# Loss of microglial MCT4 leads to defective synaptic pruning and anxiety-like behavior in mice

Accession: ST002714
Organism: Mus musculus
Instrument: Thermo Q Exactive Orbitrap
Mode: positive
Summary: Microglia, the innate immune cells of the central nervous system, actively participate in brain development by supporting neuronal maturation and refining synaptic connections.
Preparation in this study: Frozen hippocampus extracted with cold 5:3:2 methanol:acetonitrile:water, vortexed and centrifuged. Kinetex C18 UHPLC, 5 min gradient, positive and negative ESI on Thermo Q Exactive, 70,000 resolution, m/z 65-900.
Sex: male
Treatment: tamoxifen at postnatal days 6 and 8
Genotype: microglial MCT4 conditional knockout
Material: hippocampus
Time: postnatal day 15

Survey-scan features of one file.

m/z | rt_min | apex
102.034 | 4.78 | 5.9e6
110.522 | 4.78 | 6.2e5
110.020 | 4.80 | 8.7e6
83.060 | 4.80 | 7.6e6
81.521 | 4.80 | 1.4e6
90.526 | 4.80 | 8.0e6
98.512 | 4.81 | 1.2e7
79.018 | 4.81 | 2.5e6
90.526 | 4.84 | 7.9e6
102.034 | 4.84 | 6.8e6
89.507 | 4.84 | 1.7e6
81.521 | 4.84 | 1.4e6
83.060 | 4.85 | 6.1e6
90.526 | 4.90 | 8.1e6
89.507 | 4.90 | 1.6e6
81.521 | 4.90 | 1.5e6
98.512 | 4.91 | 1.2e7
89.507 | 4.91 | 1.6e6
113.964 | 4.92 | 1.3e7
90.526 | 4.95 | 8.2e6
110.020 | 4.99 | 1.1e7
81.521 | 4.99 | 1.5e6
